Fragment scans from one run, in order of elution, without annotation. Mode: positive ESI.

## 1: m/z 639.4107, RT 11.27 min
119.085 : 59; 122.101 : 57; 158.958 : 47; 181.113 : 52;
193.115 : 46; 213.110 : 55; 226.953 : 53; 250.160 : 49;
256.059 : 47; 311.312 : 46; 319.972 : 48; 338.097 : 48;
344.215 : 52; 353.063 : 54; 363.186 : 92; 377.380 : 45;
384.219 : 56; 385.332 : 45; 404.918 : 51; 480.217 : 48;
499.920 : 52; 527.274 : 51; 553.276 : 49; 554.293 : 60;
569.294 : 100; 569.413 : 48; 627.936 : 51; 637.472 : 57

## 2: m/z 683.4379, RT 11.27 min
147.115 : 6; 150.121 : 6; 161.093 : 6; 204.141 : 5;
257.076 : 6; 259.112 : 6; 291.142 : 7; 331.183 : 6;
359.181 : 6; 375.168 : 6; 386.200 : 7; 393.265 : 6;
395.280 : 6; 419.245 : 6; 429.282 : 6; 450.288 : 7;
494.562 : 8; 515.318 : 6; 579.363 : 6; 606.499 : 6;
608.488 : 6; 646.510 : 5; 680.408 : 8; 680.469 : 8;
680.893 : 6; 681.412 : 7; 681.470 : 8; 683.429 : 100

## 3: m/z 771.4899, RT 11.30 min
155.088 : 8; 157.005 : 10; 158.960 : 16; 165.082 : 8;
226.950 : 42; 317.174 : 8; 355.297 : 8; 361.071 : 9;
374.121 : 9; 381.157 : 8; 392.386 : 8; 425.225 : 9;
430.909 : 22; 467.215 : 8; 494.556 : 9; 498.904 : 35;
511.307 : 9; 518.297 : 8; 566.883 : 14; 584.435 : 8;
597.416 : 9; 634.858 : 14; 731.560 : 8; 767.509 : 15;
769.468 : 14; 769.515 : 9; 769.570 : 10; 771.484 : 100

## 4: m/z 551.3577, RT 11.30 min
111.047 : 12; 128.040 : 10; 141.052 : 11; 227.135 : 9;
254.290 : 10; 268.302 : 9; 269.203 : 10; 270.314 : 11;
282.283 : 9; 295.188 : 10; 298.373 : 11; 305.167 : 11;
309.259 : 9; 317.213 : 10; 356.231 : 10; 384.884 : 9;
481.266 : 19; 487.223 : 10; 497.300 : 10; 519.594 : 11;
540.326 : 10; 545.939 : 11; 548.438 : 10; 548.583 : 15;
549.333 : 11; 549.367 : 15; 549.421 : 15; 551.352 : 100

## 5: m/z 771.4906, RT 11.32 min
128.841 : 7; 158.969 : 9; 179.026 : 7; 181.120 : 7;
226.952 : 36; 267.169 : 7; 272.164 : 7; 323.183 : 8;
362.923 : 9; 373.199 : 7; 417.212 : 8; 427.318 : 9;
430.190 : 8; 430.921 : 19; 459.270 : 7; 471.312 : 7;
473.258 : 7; 494.555 : 10; 498.899 : 16; 509.415 : 7;
566.887 : 15; 614.328 : 8; 619.432 : 7; 634.874 : 10;
701.570 : 8; 769.411 : 8; 769.547 : 9; 771.484 : 100

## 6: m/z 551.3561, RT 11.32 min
125.109 : 8; 171.053 : 8; 173.079 : 9; 184.102 : 8;
243.113 : 18; 270.240 : 8; 303.268 : 12; 309.242 : 9;
329.258 : 8; 345.262 : 8; 347.303 : 8; 427.231 : 8;
431.310 : 9; 464.535 : 9; 465.240 : 8; 481.259 : 24;
482.264 : 15; 484.184 : 8; 507.266 : 8; 512.402 : 8;
543.376 : 8; 548.358 : 12; 548.398 : 10; 549.210 : 8;
549.370 : 12; 549.406 : 13; 549.456 : 10; 551.354 : 100

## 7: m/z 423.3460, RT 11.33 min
95.084 : 3; 150.025 : 3; 184.889 : 4; 218.917 : 4;
226.953 : 3; 230.061 : 4; 259.079 : 4; 275.107 : 5;
285.140 : 3; 286.314 : 3; 321.150 : 3; 341.843 : 4;
352.146 : 4; 362.336 : 3; 421.219 : 10; 421.349 : 3;
421.408 : 4; 421.442 : 3; 423.344 : 100

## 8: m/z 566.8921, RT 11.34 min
137.093 : 21; 156.988 : 17; 158.962 : 28; 159.967 : 17;
171.056 : 20; 226.949 : 100; 230.121 : 18; 273.262 : 18;
294.949 : 40; 298.316 : 21; 311.162 : 38; 312.167 : 29;
314.166 : 18; 315.207 : 20; 340.347 : 17; 343.195 : 17;
345.311 : 17; 352.318 : 18; 362.930 : 41; 372.957 : 21;
411.306 : 21; 428.142 : 25; 430.915 : 90; 432.949 : 17;
498.898 : 35; 564.433 : 26; 564.599 : 19; 565.353 : 22

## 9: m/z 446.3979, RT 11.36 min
123.115 : 4; 142.159 : 4; 149.015 : 4; 163.112 : 5;
195.127 : 5; 199.073 : 5; 225.092 : 4; 237.140 : 4;
242.937 : 4; 275.119 : 4; 290.286 : 4; 299.155 : 6;
311.368 : 4; 322.143 : 5; 355.718 : 4; 377.132 : 5;
393.047 : 4; 397.363 : 4; 399.358 : 5; 403.365 : 4;
405.310 : 4; 406.377 : 4; 413.222 : 4; 429.065 : 4;
443.338 : 11; 444.303 : 5; 444.370 : 4; 446.396 : 100

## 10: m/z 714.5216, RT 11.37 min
213.106 : 18; 235.109 : 17; 239.102 : 22; 240.147 : 16;
241.091 : 19; 257.091 : 16; 257.241 : 18; 277.185 : 16;
278.246 : 18; 281.182 : 19; 293.151 : 17; 319.230 : 18;
329.168 : 32; 338.203 : 18; 390.195 : 16; 415.207 : 21;
430.910 : 18; 474.368 : 16; 481.277 : 18; 507.334 : 18;
522.595 : 22; 537.916 : 16; 646.494 : 16; 659.576 : 17;
711.436 : 22; 712.437 : 30; 712.487 : 26; 714.513 : 100

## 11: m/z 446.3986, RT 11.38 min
151.082 : 5; 163.119 : 3; 175.963 : 5; 226.946 : 8;
227.160 : 5; 237.102 : 4; 242.936 : 5; 243.218 : 4;
243.942 : 4; 273.117 : 3; 305.171 : 4; 308.889 : 5;
310.953 : 4; 313.171 : 3; 349.294 : 4; 371.175 : 4;
371.310 : 4; 381.297 : 3; 388.341 : 4; 393.216 : 4;
407.323 : 4; 427.343 : 4; 443.255 : 5; 443.346 : 18;
444.267 : 7; 444.400 : 7; 444.450 : 5; 446.396 : 100

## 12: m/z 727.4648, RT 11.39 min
91.063 : 6; 122.091 : 6; 162.099 : 6; 231.067 : 6;
233.077 : 6; 249.014 : 7; 255.030 : 5; 274.042 : 6;
293.171 : 6; 306.884 : 7; 307.858 : 5; 317.171 : 6;
320.871 : 8; 352.261 : 6; 352.889 : 5; 357.180 : 6;
383.360 : 6; 434.324 : 6; 487.334 : 6; 567.845 : 7;
630.496 : 6; 685.460 : 15; 686.430 : 8; 708.075 : 6;
724.553 : 10; 725.442 : 12; 725.506 : 13; 727.458 : 100

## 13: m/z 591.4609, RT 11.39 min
193.125 : 10; 194.089 : 14; 194.116 : 9; 197.117 : 10;
205.119 : 9; 235.096 : 10; 252.876 : 9; 254.242 : 10;
265.179 : 9; 289.177 : 10; 309.183 : 9; 318.282 : 9;
323.190 : 8; 416.846 : 9; 427.219 : 9; 457.067 : 10;
492.550 : 12; 524.056 : 10; 525.286 : 30; 534.601 : 10;
561.861 : 8; 588.428 : 16; 588.490 : 8; 589.333 : 14;
589.391 : 23; 589.443 : 27; 589.494 : 10; 591.458 : 100

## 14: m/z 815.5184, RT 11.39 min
155.084 : 9; 199.162 : 8; 200.964 : 10; 261.182 : 8;
285.140 : 8; 297.168 : 8; 335.288 : 8; 369.199 : 8;
390.214 : 8; 402.809 : 8; 420.434 : 8; 494.568 : 10;
495.563 : 13; 522.584 : 12; 535.266 : 24; 536.270 : 9;
615.474 : 9; 619.425 : 9; 630.451 : 9; 643.365 : 8;
655.451 : 9; 659.442 : 11; 690.365 : 9; 763.918 : 9;
813.498 : 10; 813.556 : 11; 813.726 : 10; 815.515 : 100

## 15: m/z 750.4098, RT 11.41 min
693.347 : 4; 709.381 : 100; 710.383 : 47; 711.380 : 49;
712.383 : 23; 713.384 : 4

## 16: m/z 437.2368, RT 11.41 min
170.120 : 9; 218.073 : 9; 229.030 : 10; 242.282 : 7;
252.873 : 8; 253.072 : 10; 267.066 : 9; 291.134 : 7;
300.971 : 9; 320.849 : 5; 321.147 : 7; 371.171 : 8;
383.875 : 8; 391.257 : 7; 392.991 : 8; 395.330 : 14;
434.209 : 7; 434.283 : 15; 434.358 : 7; 435.192 : 8;
435.235 : 6; 435.286 : 10; 435.346 : 6; 435.380 : 7;
437.234 : 100

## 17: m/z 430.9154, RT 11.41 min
90.976 : 9; 139.084 : 7; 149.097 : 10; 151.082 : 7;
158.965 : 19; 163.115 : 12; 165.091 : 16; 166.095 : 10;
173.133 : 7; 191.105 : 7; 201.122 : 8; 219.137 : 7;
226.949 : 100; 246.058 : 7; 260.077 : 7; 303.072 : 7;
315.264 : 7; 317.249 : 7; 345.178 : 8; 362.924 : 8;
373.291 : 7; 385.354 : 7; 401.249 : 9; 428.248 : 8;
429.175 : 8; 429.254 : 9; 429.323 : 31; 429.367 : 45

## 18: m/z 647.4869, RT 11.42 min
125.103 : 5; 147.114 : 9; 167.106 : 6; 177.121 : 5;
209.034 : 5; 243.126 : 4; 249.143 : 5; 264.204 : 6;
264.292 : 5; 264.926 : 5; 284.086 : 5; 297.217 : 5;
311.125 : 6; 319.188 : 5; 320.216 : 5; 333.279 : 5;
347.178 : 6; 350.299 : 5; 369.154 : 5; 370.271 : 5;
389.216 : 5; 584.479 : 5; 609.406 : 7; 628.519 : 5;
644.514 : 17; 645.389 : 6; 645.472 : 24; 647.482 : 100

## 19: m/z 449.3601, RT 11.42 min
141.162 : 3; 149.022 : 3; 171.061 : 2; 226.957 : 2;
242.924 : 2; 271.219 : 2; 303.113 : 2; 314.963 : 2;
366.154 : 2; 385.139 : 2; 393.212 : 2; 407.325 : 2;
445.878 : 2; 446.298 : 2; 446.344 : 4; 447.211 : 2;
447.278 : 2; 447.360 : 5; 447.405 : 2; 449.359 : 100

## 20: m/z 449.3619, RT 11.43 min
152.067 : 1; 158.958 : 1; 159.115 : 2; 177.161 : 1;
193.905 : 1; 197.231 : 1; 228.270 : 2; 243.931 : 1;
256.309 : 1; 261.120 : 1; 303.220 : 1; 364.149 : 1;
365.123 : 1; 379.174 : 1; 381.223 : 1; 381.285 : 1;
383.122 : 1; 383.212 : 1; 394.428 : 1; 401.994 : 1;
403.068 : 1; 432.149 : 1; 444.540 : 1; 446.297 : 2;
447.264 : 2; 447.355 : 1; 449.359 : 100

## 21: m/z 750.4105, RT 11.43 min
653.316 : 2; 693.351 : 4; 695.344 : 3; 709.379 : 100;
710.382 : 47; 711.380 : 57; 712.380 : 20; 713.384 : 6;
747.849 : 2

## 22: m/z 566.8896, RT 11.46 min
158.963 : 29; 166.014 : 20; 226.953 : 100; 241.078 : 16;
266.971 : 19; 267.231 : 21; 282.309 : 26; 294.937 : 39;
309.158 : 18; 345.347 : 17; 362.925 : 61; 384.194 : 16;
430.914 : 88; 432.935 : 36; 440.171 : 17; 451.226 : 21;
467.374 : 18; 482.556 : 23; 498.916 : 36; 526.801 : 16;
549.568 : 19; 564.361 : 43; 564.432 : 25; 564.464 : 38;
564.597 : 24; 564.827 : 17; 565.325 : 24; 565.361 : 42

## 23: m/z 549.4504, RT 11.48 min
107.007 : 9; 150.131 : 11; 159.960 : 11; 188.107 : 10;
210.123 : 10; 223.170 : 11; 225.107 : 8; 232.106 : 10;
243.123 : 8; 283.109 : 9; 284.301 : 9; 295.192 : 9;
307.258 : 9; 403.241 : 8; 410.656 : 10; 477.277 : 11;
481.260 : 19; 482.273 : 8; 489.438 : 9; 497.301 : 9;
507.423 : 10; 535.578 : 10; 546.401 : 13; 546.443 : 12;
547.346 : 9; 547.424 : 19; 547.469 : 17; 549.447 : 100

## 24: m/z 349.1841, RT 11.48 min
163.068 : 5; 185.092 : 5; 228.196 : 5; 228.849 : 6;
235.142 : 6; 260.215 : 5; 290.102 : 7; 346.162 : 5;
347.141 : 7; 347.167 : 17; 347.196 : 5; 349.182 : 100

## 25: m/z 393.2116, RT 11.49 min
131.085 : 4; 143.086 : 5; 158.968 : 5; 226.945 : 10;
239.117 : 5; 327.239 : 6; 344.254 : 5; 346.807 : 4;
351.198 : 4; 391.156 : 5; 391.200 : 12; 391.367 : 4;
393.208 : 100

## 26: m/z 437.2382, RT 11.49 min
122.098 : 4; 197.117 : 5; 222.956 : 7; 253.874 : 4;
289.137 : 5; 315.151 : 8; 320.866 : 7; 321.136 : 6;
365.671 : 4; 371.149 : 5; 421.357 : 4; 434.204 : 6;
434.280 : 5; 435.214 : 3; 435.358 : 3; 435.391 : 10;
435.504 : 5; 437.236 : 100

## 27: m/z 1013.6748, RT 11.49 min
100.864 : 9; 167.107 : 9; 175.075 : 12; 226.947 : 10;
242.921 : 9; 257.078 : 8; 265.968 : 10; 311.202 : 8;
336.941 : 10; 351.260 : 11; 430.922 : 9; 445.248 : 8;
457.174 : 8; 480.020 : 8; 494.577 : 15; 498.892 : 10;
518.336 : 8; 522.422 : 8; 522.597 : 12; 549.434 : 10;
565.207 : 8; 583.293 : 10; 602.234 : 8; 651.415 : 8;
701.452 : 8; 961.317 : 8; 1011.707 : 14; 1013.673 : 100

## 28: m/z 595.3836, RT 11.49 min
120.985 : 7; 157.100 : 7; 184.108 : 6; 217.087 : 6;
226.950 : 15; 254.280 : 7; 265.251 : 6; 279.169 : 6;
285.305 : 9; 293.233 : 6; 314.889 : 6; 331.168 : 7;
362.922 : 8; 368.290 : 7; 456.829 : 9; 460.875 : 7;
509.279 : 8; 524.859 : 6; 525.286 : 8; 526.298 : 9;
527.411 : 7; 531.376 : 7; 571.818 : 8; 577.371 : 6;
579.391 : 7; 593.364 : 12; 593.441 : 15; 595.379 : 100

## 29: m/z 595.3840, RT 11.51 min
133.066 : 8; 136.109 : 7; 158.959 : 6; 214.173 : 8;
221.076 : 8; 226.947 : 6; 243.141 : 7; 254.273 : 9;
282.311 : 12; 288.251 : 7; 346.306 : 9; 355.279 : 7;
369.326 : 8; 371.160 : 8; 379.008 : 7; 436.322 : 7;
460.926 : 8; 492.546 : 10; 509.264 : 23; 512.350 : 7;
519.433 : 8; 525.289 : 10; 533.369 : 7; 552.335 : 8;
592.495 : 8; 592.689 : 9; 593.407 : 6; 595.384 : 100

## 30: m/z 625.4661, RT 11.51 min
147.118 : 6; 255.287 : 6; 265.959 : 6; 284.821 : 6;
322.847 : 6; 353.907 : 6; 363.159 : 5; 373.280 : 6;
411.342 : 6; 415.397 : 7; 425.295 : 7; 437.316 : 6;
481.250 : 6; 493.589 : 6; 495.563 : 6; 497.248 : 6;
544.486 : 6; 561.517 : 7; 567.414 : 6; 590.385 : 6;
595.347 : 5; 612.667 : 6; 622.464 : 10; 622.698 : 7;
622.977 : 6; 623.375 : 22; 623.483 : 7; 625.462 : 100

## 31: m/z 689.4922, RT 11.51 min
158.962 : 9; 161.130 : 8; 172.135 : 9; 226.953 : 16;
229.159 : 9; 243.036 : 9; 249.182 : 10; 349.197 : 20;
369.345 : 8; 376.216 : 8; 377.276 : 9; 390.228 : 9;
401.935 : 9; 426.298 : 9; 433.215 : 8; 435.268 : 14;
468.275 : 8; 494.571 : 10; 561.374 : 10; 643.448 : 16;
644.457 : 11; 657.251 : 9; 685.459 : 18; 686.464 : 10;
687.400 : 23; 687.458 : 12; 687.497 : 14; 689.492 : 100

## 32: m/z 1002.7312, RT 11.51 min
226.949 : 4; 231.219 : 3; 237.087 : 3; 335.216 : 6;
336.222 : 5; 339.243 : 3; 349.202 : 7; 362.918 : 6;
494.571 : 4; 495.581 : 4; 522.594 : 3; 524.831 : 4;
566.893 : 3; 671.490 : 6; 672.496 : 4; 685.461 : 14;
686.468 : 14; 687.468 : 8; 688.474 : 6; 690.494 : 4;
699.453 : 5; 795.518 : 4; 997.689 : 28; 998.698 : 100;
999.588 : 4; 999.700 : 86; 1000.708 : 32; 1002.728 : 28

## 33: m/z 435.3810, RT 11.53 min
131.083 : 14; 144.097 : 10; 149.015 : 12; 165.008 : 12;
180.047 : 12; 199.089 : 13; 226.948 : 12; 228.957 : 14;
261.130 : 13; 289.089 : 10; 300.982 : 11; 320.858 : 13;
329.319 : 10; 345.156 : 13; 361.114 : 11; 364.929 : 11;
374.269 : 10; 375.267 : 10; 418.359 : 16; 432.208 : 11;
433.136 : 13; 433.221 : 12; 433.298 : 14; 433.350 : 18;
435.380 : 100

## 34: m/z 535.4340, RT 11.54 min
122.096 : 10; 144.080 : 12; 195.019 : 12; 223.125 : 12;
254.296 : 11; 270.310 : 20; 282.314 : 17; 284.296 : 23;
285.342 : 11; 291.154 : 17; 314.367 : 11; 329.157 : 11;
330.969 : 11; 335.299 : 11; 398.365 : 10; 449.415 : 11;
451.176 : 11; 461.268 : 13; 464.317 : 11; 465.383 : 11;
467.234 : 10; 492.538 : 21; 520.599 : 13; 532.308 : 12;
532.393 : 20; 532.426 : 13; 533.363 : 20; 535.429 : 100

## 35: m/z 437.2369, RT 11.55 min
149.019 : 4; 165.012 : 5; 171.097 : 5; 235.005 : 6;
242.291 : 4; 252.873 : 8; 277.098 : 5; 279.888 : 4;
320.857 : 4; 370.186 : 4; 417.265 : 6; 420.395 : 5;
434.299 : 5; 435.225 : 7; 435.291 : 3; 435.381 : 18;
437.235 : 100

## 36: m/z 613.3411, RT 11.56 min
108.078 : 9; 154.089 : 8; 175.101 : 8; 195.102 : 11;
199.089 : 9; 201.105 : 9; 221.086 : 8; 251.015 : 11;
266.997 : 10; 282.317 : 9; 283.060 : 9; 286.274 : 10;
313.383 : 8; 371.233 : 9; 402.305 : 9; 447.933 : 8;
470.236 : 10; 479.378 : 8; 523.318 : 8; 542.917 : 9;
566.518 : 9; 609.451 : 8; 609.660 : 10; 609.749 : 9;
610.435 : 10; 611.372 : 9; 611.433 : 19; 613.338 : 100

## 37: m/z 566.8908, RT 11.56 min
109.103 : 27; 129.994 : 25; 158.960 : 39; 159.968 : 27;
179.122 : 22; 226.952 : 68; 255.017 : 23; 257.055 : 22;
295.959 : 22; 308.158 : 22; 362.926 : 94; 363.925 : 28;
363.997 : 21; 429.340 : 22; 430.911 : 100; 431.913 : 28;
482.333 : 22; 493.305 : 23; 506.925 : 24; 510.566 : 23;
522.560 : 54; 522.826 : 22; 531.293 : 25; 534.836 : 22;
539.319 : 22; 563.411 : 23; 565.266 : 22; 565.354 : 30

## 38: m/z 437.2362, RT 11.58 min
49.933 : 5; 122.095 : 6; 143.155 : 4; 156.988 : 5;
184.892 : 4; 212.179 : 5; 214.248 : 4; 236.989 : 5;
239.154 : 8; 295.695 : 4; 379.190 : 5; 379.248 : 5;
394.368 : 4; 396.962 : 4; 419.365 : 4; 420.254 : 5;
425.406 : 4; 435.233 : 4; 435.269 : 4; 435.382 : 6;
435.527 : 4; 437.235 : 100

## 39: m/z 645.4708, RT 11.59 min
132.983 : 9; 181.125 : 6; 187.068 : 7; 197.195 : 7;
199.125 : 6; 226.946 : 7; 255.236 : 7; 265.967 : 7;
283.150 : 7; 305.129 : 7; 327.185 : 12; 335.240 : 9;
347.184 : 7; 355.218 : 7; 371.067 : 7; 377.142 : 7;
377.231 : 7; 390.214 : 7; 399.201 : 7; 422.165 : 7;
486.323 : 8; 533.373 : 7; 558.083 : 7; 631.450 : 8;
642.394 : 9; 643.376 : 16; 643.556 : 12; 645.472 : 100

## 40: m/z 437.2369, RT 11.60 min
133.981 : 5; 135.008 : 8; 184.884 : 4; 199.171 : 6;
234.959 : 6; 242.246 : 5; 242.933 : 6; 249.014 : 6;
249.061 : 7; 261.111 : 7; 320.861 : 6; 325.326 : 5;
334.264 : 5; 393.208 : 6; 395.326 : 5; 398.268 : 8;
405.221 : 7; 418.314 : 5; 434.107 : 5; 434.276 : 6;
435.244 : 5; 435.285 : 15; 435.381 : 6; 437.235 : 100

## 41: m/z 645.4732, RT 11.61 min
145.030 : 8; 179.098 : 9; 186.049 : 7; 198.082 : 7;
235.102 : 7; 242.930 : 8; 264.127 : 10; 287.130 : 9;
301.176 : 8; 303.217 : 8; 354.338 : 10; 364.279 : 8;
371.831 : 8; 417.258 : 8; 435.354 : 8; 545.350 : 8;
557.257 : 8; 558.531 : 7; 563.528 : 8; 575.416 : 7;
580.438 : 12; 614.373 : 8; 642.376 : 14; 642.470 : 18;
642.941 : 10; 643.364 : 17; 643.482 : 20; 645.469 : 100

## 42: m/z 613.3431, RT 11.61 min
149.046 : 13; 158.964 : 8; 190.094 : 10; 193.119 : 10;
195.110 : 10; 200.062 : 9; 235.094 : 14; 275.124 : 10;
324.228 : 12; 355.388 : 8; 357.067 : 8; 436.359 : 11;
439.153 : 9; 479.374 : 9; 481.250 : 11; 508.423 : 8;
543.325 : 10; 565.609 : 10; 580.622 : 9; 581.126 : 9;
588.601 : 9; 610.406 : 11; 610.458 : 11; 611.323 : 17;
611.356 : 12; 611.470 : 12; 611.508 : 10; 613.339 : 100

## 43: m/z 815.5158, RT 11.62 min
129.984 : 9; 193.042 : 9; 201.054 : 10; 244.129 : 9;
249.102 : 10; 279.176 : 14; 291.195 : 11; 295.931 : 10;
297.096 : 10; 335.228 : 13; 362.924 : 10; 381.255 : 10;
386.234 : 10; 462.243 : 10; 474.376 : 10; 494.563 : 20;
500.324 : 9; 501.335 : 9; 519.346 : 10; 534.260 : 23;
535.268 : 67; 537.924 : 10; 784.887 : 11; 811.560 : 12;
812.562 : 12; 812.630 : 9; 813.570 : 50; 815.513 : 100

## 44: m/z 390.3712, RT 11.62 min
133.087 : 13; 135.094 : 13; 184.888 : 9; 221.138 : 11;
227.196 : 10; 253.069 : 12; 253.874 : 13; 326.130 : 9;
371.230 : 11; 388.247 : 10; 390.368 : 100

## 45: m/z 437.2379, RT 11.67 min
130.155 : 5; 135.118 : 5; 149.132 : 4; 167.194 : 5;
199.191 : 6; 231.077 : 5; 240.289 : 6; 253.127 : 4;
253.878 : 6; 265.962 : 5; 320.861 : 5; 369.162 : 5;
375.264 : 4; 394.403 : 19; 396.278 : 4; 434.208 : 4;
434.247 : 5; 434.289 : 17; 435.151 : 4; 435.220 : 8;
435.385 : 32; 437.235 : 100

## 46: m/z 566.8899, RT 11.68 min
91.978 : 26; 105.064 : 17; 113.118 : 15; 158.965 : 49;
173.078 : 14; 179.970 : 22; 226.952 : 100; 227.205 : 15;
294.940 : 21; 307.259 : 14; 308.911 : 17; 321.204 : 16;
330.850 : 16; 345.171 : 35; 362.927 : 38; 363.919 : 18;
367.298 : 21; 377.237 : 19; 430.916 : 43; 433.206 : 17;
435.388 : 16; 506.550 : 15; 522.564 : 37; 523.568 : 31;
525.448 : 17; 536.570 : 16; 563.305 : 14; 565.330 : 20

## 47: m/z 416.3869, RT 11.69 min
128.149 : 8; 129.992 : 11; 141.160 : 7; 157.026 : 9;
172.130 : 7; 191.018 : 9; 216.100 : 10; 226.950 : 6;
233.096 : 7; 247.121 : 8; 293.175 : 8; 307.224 : 7;
332.967 : 7; 349.192 : 6; 352.804 : 7; 357.903 : 8;
371.215 : 7; 413.348 : 9; 414.249 : 6; 416.387 : 100

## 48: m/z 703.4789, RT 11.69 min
120.992 : 8; 158.964 : 6; 226.952 : 54; 252.080 : 6;
262.171 : 7; 271.085 : 6; 277.180 : 6; 349.198 : 23;
350.204 : 9; 356.271 : 6; 362.930 : 17; 390.223 : 7;
430.915 : 26; 447.239 : 18; 448.233 : 9; 449.247 : 6;
498.904 : 17; 566.888 : 13; 617.472 : 7; 635.493 : 7;
641.485 : 8; 643.452 : 15; 644.469 : 11; 700.374 : 8;
700.545 : 10; 701.386 : 15; 701.538 : 9; 703.478 : 100

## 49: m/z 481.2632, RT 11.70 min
137.131 : 7; 205.088 : 7; 212.032 : 9; 217.105 : 7;
239.047 : 7; 243.940 : 6; 254.287 : 6; 256.257 : 5;
258.273 : 8; 266.897 : 6; 268.297 : 6; 312.190 : 8;
381.365 : 6; 405.663 : 5; 411.251 : 6; 416.973 : 6;
419.220 : 6; 438.471 : 6; 441.298 : 18; 441.350 : 6;
442.306 : 14; 478.379 : 6; 479.279 : 6; 479.304 : 13;
479.373 : 6; 479.408 : 14; 479.485 : 6; 481.264 : 100

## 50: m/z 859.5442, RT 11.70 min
95.028 : 12; 129.985 : 16; 173.134 : 10; 182.027 : 10;
205.114 : 9; 217.104 : 17; 226.950 : 15; 237.168 : 10;
246.099 : 12; 278.110 : 9; 282.291 : 11; 306.255 : 9;
372.263 : 10; 380.258 : 9; 402.251 : 9; 405.226 : 9;
421.227 : 9; 441.295 : 9; 467.532 : 9; 470.337 : 9;
494.564 : 9; 522.603 : 23; 777.502 : 12; 855.558 : 12;
856.594 : 10; 857.602 : 27; 857.664 : 18; 859.540 : 100

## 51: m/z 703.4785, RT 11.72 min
158.964 : 8; 197.971 : 6; 226.953 : 27; 227.958 : 6;
262.198 : 6; 277.179 : 12; 306.146 : 5; 349.198 : 21;
350.200 : 6; 362.923 : 14; 430.911 : 40; 431.927 : 6;
447.236 : 21; 448.233 : 8; 469.925 : 7; 498.898 : 13;
566.889 : 8; 643.460 : 10; 644.456 : 7; 659.494 : 6;
663.444 : 5; 698.501 : 6; 700.571 : 6; 701.388 : 13;
701.444 : 7; 701.522 : 18; 701.562 : 12; 703.477 : 100

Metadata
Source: Cyanobacteria
Instrument: maXis
Preparation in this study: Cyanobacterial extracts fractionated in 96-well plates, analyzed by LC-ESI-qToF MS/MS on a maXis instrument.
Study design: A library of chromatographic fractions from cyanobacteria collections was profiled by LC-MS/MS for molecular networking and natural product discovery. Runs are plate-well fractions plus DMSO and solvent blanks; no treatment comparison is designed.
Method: LC-ESI-qToF MS/MS, maXis
Dataset: Cyanobacteria
Repository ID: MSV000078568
